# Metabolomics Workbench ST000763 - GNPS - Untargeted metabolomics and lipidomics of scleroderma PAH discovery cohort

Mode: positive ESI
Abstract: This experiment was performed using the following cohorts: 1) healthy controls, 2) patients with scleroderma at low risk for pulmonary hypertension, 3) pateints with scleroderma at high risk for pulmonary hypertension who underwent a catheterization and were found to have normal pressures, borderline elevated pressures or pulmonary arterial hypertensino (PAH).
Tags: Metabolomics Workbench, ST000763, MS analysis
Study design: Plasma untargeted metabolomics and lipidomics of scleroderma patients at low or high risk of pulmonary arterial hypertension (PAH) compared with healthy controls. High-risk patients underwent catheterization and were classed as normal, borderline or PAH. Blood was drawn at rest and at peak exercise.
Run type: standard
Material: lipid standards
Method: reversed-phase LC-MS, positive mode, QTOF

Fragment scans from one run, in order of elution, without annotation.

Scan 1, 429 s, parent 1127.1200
[575.519]=100
[574.514]=94
[784.580]=2

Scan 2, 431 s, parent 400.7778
[309.208]=100
[400.778]=43
[383.257]=19
[271.152]=15
[88.112]=14
[233.159]=9
[340.361]=9
[165.094]=7
[162.949]=3

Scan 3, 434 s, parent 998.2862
[998.284]=100
[371.101]=22
[355.072]=20
[429.088]=15
[445.118]=12
[963.226]=8
[341.021]=8
[503.105]=8
[281.051]=5
[963.257]=5

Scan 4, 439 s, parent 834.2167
[834.218]=100
[371.102]=32
[355.070]=31
[445.120]=17
[429.090]=16
[341.018]=10
[281.053]=9
[266.999]=5
[223.064]=4
[297.083]=2

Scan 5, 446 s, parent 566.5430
[548.553]=100
[548.527]=60
[264.262]=56
[278.280]=46
[282.285]=40
[264.277]=33
[548.513]=24
[493.387]=23
[531.411]=16
[264.270]=11

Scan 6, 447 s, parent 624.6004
[624.609]=100
[607.386]=32
[88.115]=30
[537.531]=22
[100.114]=6

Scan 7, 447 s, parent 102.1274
[102.130]=100
[60.048]=53
[60.084]=14
[58.068]=8
[74.098]=5
[84.085]=2
[57.075]=2
[72.083]=2

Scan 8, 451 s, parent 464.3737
[341.007]=100
[74.097]=78
[88.115]=51
[74.103]=25

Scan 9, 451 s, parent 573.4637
[573.467]=100
[59.063]=30

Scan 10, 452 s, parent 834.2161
[834.217]=100
[355.072]=26
[371.100]=24
[445.119]=15
[341.022]=12
[281.049]=11
[429.080]=10
[579.536]=5
[447.088]=4
[223.059]=4

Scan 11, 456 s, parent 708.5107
[708.510]=100
[663.451]=60
[607.388]=25
[551.327]=19
[495.265]=18
[439.201]=6
[383.146]=4

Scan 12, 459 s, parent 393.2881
[393.288]=100
[150.029]=40
[333.023]=37
[151.029]=31
[149.022]=24
[272.945]=22
[194.915]=21
[332.864]=16
[314.937]=8
[212.920]=7

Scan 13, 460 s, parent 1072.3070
[1072.304]=100
[355.071]=14
[371.103]=13
[1037.275]=12
[429.087]=9
[445.121]=9
[503.106]=5
[341.018]=5
[281.052]=4
[577.121]=2

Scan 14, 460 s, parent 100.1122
[55.058]=100
[100.115]=82
[83.088]=78
[53.043]=4
[55.084]=2

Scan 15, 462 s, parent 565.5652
[565.562]=100
[310.313]=40
[282.275]=19
[548.403]=12
[362.188]=10
[309.325]=9
[281.292]=4

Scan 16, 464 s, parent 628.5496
[628.555]=100
[611.458]=6

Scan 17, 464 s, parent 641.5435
[641.546]=100
[59.062]=12
[59.067]=5

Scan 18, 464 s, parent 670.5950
[670.589]=100
[88.113]=28
[88.077]=6

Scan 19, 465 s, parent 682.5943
[682.597]=100
[100.112]=20
[665.460]=19
[609.399]=4
[553.335]=4
[497.262]=3
[83.088]=2
[496.262]=2
[665.422]=2
[497.281]=2

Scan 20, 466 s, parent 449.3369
[449.339]=100
[59.063]=37

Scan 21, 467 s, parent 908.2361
[908.238]=100
[355.071]=21
[371.099]=20
[445.120]=15
[429.090]=12
[281.053]=7
[341.016]=7
[223.063]=4
[266.999]=3
[521.115]=2

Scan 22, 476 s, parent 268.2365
[251.189]=100
[209.166]=23
[143.151]=23
[84.085]=20
[227.059]=19
[208.135]=14
[152.103]=12
[149.025]=10
[108.084]=10
[101.104]=10

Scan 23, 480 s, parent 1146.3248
[1146.324]=100
[355.070]=15
[371.102]=14
[429.088]=12
[1111.285]=10
[445.121]=9
[503.107]=4
[281.050]=4
[341.021]=4
[519.138]=2

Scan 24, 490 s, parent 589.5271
[589.530]=100
[59.064]=25

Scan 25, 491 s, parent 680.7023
[663.454]=100
[607.395]=27
[551.329]=24
[495.265]=20
[680.701]=16
[439.199]=4
[88.113]=3
[593.586]=2

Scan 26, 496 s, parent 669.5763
[669.572]=100
[59.063]=15

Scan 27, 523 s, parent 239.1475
[163.073]=100
[80.947]=49
[127.050]=39
[197.099]=31
[197.139]=31
[180.978]=29
[105.036]=27
[220.917]=26
[155.051]=22
[169.103]=17

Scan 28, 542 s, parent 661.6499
[626.612]=100
[661.645]=12
[346.336]=8
[360.349]=8

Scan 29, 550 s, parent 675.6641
[640.627]=100
[360.352]=26
[675.664]=11
[658.639]=3

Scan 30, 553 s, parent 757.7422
[757.744]=100
[100.113]=40
[697.589]=7
[337.241]=3
[83.087]=2
[338.245]=2
[755.330]=1
[55.057]=1

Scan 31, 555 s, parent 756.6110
[756.607]=100
[696.585]=37
[337.242]=23
[100.112]=3
[636.536]=2
[397.289]=2

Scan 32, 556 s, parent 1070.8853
[680.620]=100
[413.265]=96
[679.621]=14

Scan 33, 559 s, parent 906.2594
[906.258]=100
[429.090]=16
[355.071]=12
[341.018]=6
[281.051]=4
[221.084]=3
[503.105]=2
[295.103]=1
[889.235]=1
[415.038]=1

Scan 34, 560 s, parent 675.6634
[640.628]=100
[360.351]=16
[675.667]=12

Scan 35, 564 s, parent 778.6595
[743.623]=100
[778.660]=81
[473.331]=33
[221.048]=22
[725.612]=14
[761.632]=10
[461.294]=7
[193.017]=4
[713.577]=4
[760.645]=3

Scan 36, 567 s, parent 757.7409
[757.745]=100
[100.113]=20
[697.594]=8
[337.233]=5
[281.052]=5
[429.092]=4
[503.113]=4
[338.249]=2
[415.038]=1
[147.064]=1

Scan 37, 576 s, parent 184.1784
[184.181]=100
[101.108]=29
[101.012]=24
[83.001]=14
[124.028]=10
[80.951]=6
[123.951]=6
[101.954]=5
[71.952]=3

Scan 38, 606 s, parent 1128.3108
[1128.317]=100
[429.088]=11
[355.070]=10
[281.051]=4
[503.109]=4
[221.085]=3
[1111.292]=3
[341.017]=2
[295.103]=1
[415.034]=1

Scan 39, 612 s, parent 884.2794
[884.284]=100
[579.828]=24
[580.827]=21
[611.883]=18
[612.886]=13
[581.836]=9
[613.896]=5
[582.835]=3
[578.826]=2
[610.885]=2

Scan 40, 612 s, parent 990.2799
[990.291]=100
[355.072]=26
[371.099]=25
[429.093]=15
[445.117]=10
[372.102]=8
[341.011]=8
[281.051]=6
[503.111]=5
[223.065]=4

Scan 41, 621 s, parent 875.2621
[875.261]=100
[601.520]=31
[577.516]=28
[575.512]=24
[603.542]=4
[59.062]=3
[575.488]=2
[59.066]=1

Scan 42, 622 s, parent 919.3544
[614.893]=100
[919.352]=96
[613.890]=66
[615.899]=8
[612.884]=6

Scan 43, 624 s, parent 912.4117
[608.860]=100
[609.865]=89
[607.853]=84
[610.871]=65
[611.878]=50
[612.884]=29
[613.884]=12
[606.848]=7
[614.895]=2

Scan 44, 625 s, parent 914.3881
[610.872]=100
[609.865]=90
[611.878]=77
[612.884]=47
[613.889]=20
[608.859]=10
[614.894]=3

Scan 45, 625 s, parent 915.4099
[611.879]=100
[610.872]=96
[612.884]=72
[613.891]=31
[609.866]=13
[614.895]=4

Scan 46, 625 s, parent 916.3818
[611.878]=100
[612.885]=93
[613.891]=47
[610.872]=15
[614.896]=6

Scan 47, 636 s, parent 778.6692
[743.620]=100
[473.331]=31
[221.047]=23
[725.607]=10
[761.632]=9
[461.293]=9
[116.144]=8
[713.577]=4
[193.015]=4
[237.043]=3

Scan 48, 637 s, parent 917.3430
[917.344]=100
[612.885]=50
[613.891]=28
[611.879]=4
[614.896]=3

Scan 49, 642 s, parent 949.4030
[949.401]=100
[644.939]=31
[645.945]=16
[612.886]=15
[613.887]=9
[59.063]=8
[643.937]=4
[611.870]=1

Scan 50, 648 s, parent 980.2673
[980.279]=100
[429.089]=11
[503.106]=11
[355.070]=9
[281.050]=8
[341.017]=5
[221.084]=4
[963.243]=2
[415.032]=2
[295.103]=1

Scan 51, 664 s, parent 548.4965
[475.415]=100
[419.352]=80
[149.057]=46
[167.069]=24
[107.048]=23
[163.106]=11
[121.058]=9
[531.462]=7
[531.491]=7
[88.114]=6

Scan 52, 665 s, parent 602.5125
[602.519]=100
[88.113]=61
[88.076]=7

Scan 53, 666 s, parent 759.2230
[759.226]=100
[281.051]=16
[504.112]=12
[282.054]=6
[503.107]=6
[430.089]=5
[356.069]=5
[221.084]=4
[429.089]=3
[416.044]=3

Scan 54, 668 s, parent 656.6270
[369.351]=100
[309.043]=20
[591.378]=20
[656.633]=12
[621.427]=12
[337.080]=6
[281.015]=5
[639.429]=4
[549.287]=4
[161.130]=3

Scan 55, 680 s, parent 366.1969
[279.094]=100
[88.114]=45
[331.955]=28
[366.200]=26
[263.021]=19
[201.047]=12

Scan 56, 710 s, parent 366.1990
[279.093]=100
[88.113]=37
[366.203]=24
[263.022]=13
[201.044]=9
[296.919]=5
[262.004]=3
[305.952]=2

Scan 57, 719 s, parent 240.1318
[240.134]=100
[180.979]=70
[127.088]=49
[85.041]=14
[84.082]=3

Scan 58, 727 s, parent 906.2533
[906.258]=100
[429.088]=19
[355.071]=13
[341.015]=5
[281.050]=5
[221.086]=3
[415.036]=2
[266.999]=1
[400.978]=1
[295.105]=1

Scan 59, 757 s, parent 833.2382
[833.242]=100
[355.072]=13
[356.073]=10
[281.051]=5
[221.085]=4
[282.053]=3
[430.084]=2
[415.037]=2
[341.008]=2
[416.039]=1

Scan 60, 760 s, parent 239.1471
[80.950]=100
[163.077]=92
[105.034]=42
[180.976]=35
[104.998]=21
[102.126]=16
[170.081]=7
